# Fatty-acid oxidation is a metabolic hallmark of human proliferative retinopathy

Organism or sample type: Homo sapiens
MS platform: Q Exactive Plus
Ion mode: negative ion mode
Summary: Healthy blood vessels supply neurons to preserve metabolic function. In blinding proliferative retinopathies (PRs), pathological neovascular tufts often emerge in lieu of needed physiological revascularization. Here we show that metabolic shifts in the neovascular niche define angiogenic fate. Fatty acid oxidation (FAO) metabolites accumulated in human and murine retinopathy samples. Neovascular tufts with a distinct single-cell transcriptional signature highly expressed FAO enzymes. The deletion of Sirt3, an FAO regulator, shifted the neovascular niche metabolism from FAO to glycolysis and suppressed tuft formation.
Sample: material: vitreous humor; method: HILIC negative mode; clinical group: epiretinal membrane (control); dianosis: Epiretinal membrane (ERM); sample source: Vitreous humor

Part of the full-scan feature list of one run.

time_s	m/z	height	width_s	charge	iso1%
21	146.966	3.0e6	2	-	-
21	90.986	1.9e6	1	-	-
21	212.075	1.4e8	145	1	10
22	108.996	9.7e6	9	-	-
22	76.970	2.9e6	5	-	-
22	94.981	3.7e6	5	-	-
22	123.012	2.9e6	3	1	4
22	156.013	2.7e6	23	1	7
22	90.986	2.3e6	5	-	-
22	214.071	6.0e6	140	1	12
24	123.012	2.3e6	1	-	-
26	94.981	3.3e6	1	-	-
27	94.981	3.1e6	2	-	-
27	90.986	1.9e6	2	-	-
28	76.970	2.5e6	4	-	-
31	90.986	1.9e6	5	-	-
32	186.974	1.1e7	61	-	-
32	108.996	7.9e6	5	-	-
32	94.981	3.2e6	2	-	-
35	94.981	3.3e6	1	-	-
35	76.970	2.3e6	1	-	-
36	108.996	7.8e6	2	-	-
36	94.981	3.1e6	2	-	-
36	76.970	2.5e6	10	-	-
37	285.047	2.3e6	59	-	-
37	89.024	2.0e6	5	-	-
38	123.012	2.1e6	2	-	-
38	94.981	3.2e6	2	-	-
40	94.981	3.4e6	4	-	-
40	108.996	8.1e6	9	-	-
41	89.024	1.9e6	3	-	-
42	123.012	2.2e6	5	-	-
46	108.996	7.9e6	3	1	2
47	94.981	3.3e6	4	-	-
47	123.012	2.2e6	2	-	-
47	76.970	2.3e6	2	-	-
49	94.981	3.0e6	1	-	-
50	76.970	2.3e6	1	-	-
50	123.012	2.1e6	2	-	-
52	154.948	3.3e6	62	-	-
53	94.981	3.3e6	2	-	-
54	76.970	2.4e6	3	-	-
55	123.012	2.2e6	2	1	4
56	89.024	1.9e6	6	-	-
57	200.989	3.6e6	58	-	-
57	168.963	2.3e6	59	-	-
57	108.996	8.0e6	18	-	-
57	76.970	2.4e6	6	-	-
57	123.012	2.4e6	3	-	-
59	94.981	3.2e6	5	-	-
60	123.012	2.1e6	4	-	-
61	207.070	2.0e7	67	1	7
61	176.047	3.7e6	66	-	-
61	176.043	2.7e6	65	-	-
61	177.040	1.9e6	66	-	-
62	175.043	5.6e7	66	-	-
62	193.054	7.3e6	67	-	-
63	451.330	3.1e6	6	1	28
63	510.312	2.4e6	8	-	-
64	285.182	3.8e6	8	1	15
65	305.097	5.8e7	10	-	-
65	351.103	2.3e6	9	-	-
65	365.119	4.0e6	8	1	17
65	191.069	2.7e7	10	1	8
65	225.161	1.3e7	11	-	-
65	306.101	7.8e6	10	-	-
71	112.052	2.9e6	2	-	-
71	89.024	2.0e6	11	-	-
72	94.981	3.6e6	3	-	-
72	89.024	2.2e6	1	-	-
73	108.996	9.5e6	6	1	2
73	172.958	8.5e6	62	-	-
75	89.024	2.5e6	2	-	-
75	123.012	2.2e6	1	-	-
75	90.986	2.6e6	3	-	-
76	94.981	4.8e6	3	-	-
76	76.970	3.5e6	7	-	-
76	108.996	1.2e7	4	-	-
77	94.981	4.9e6	4	-	-
77	123.012	2.7e6	7	-	-
77	90.986	2.7e6	2	-	-
78	129.061	1.6e7	10	1	6
78	89.024	2.7e6	4	-	-
78	108.996	1.3e7	3	1	1
78	90.986	2.7e6	2	-	-
79	89.024	2.8e6	1	-	-
80	90.986	2.8e6	1	-	-
80	108.996	1.3e7	5	-	-
81	101.024	2.1e6	2	-	-
82	112.052	1.4e7	13	1	5
82	89.024	3.1e6	7	-	-
82	123.012	2.6e6	5	-	-
83	94.981	3.8e6	1	-	-
83	76.970	3.0e6	1	-	-
83	94.981	3.4e6	1	-	-
83	76.970	2.9e6	3	-	-
84	101.024	2.4e6	1	-	-
85	223.028	6.3e6	19	-	-
86	163.061	4.8e7	17	1	7
89	101.024	2.3e6	3	-	-
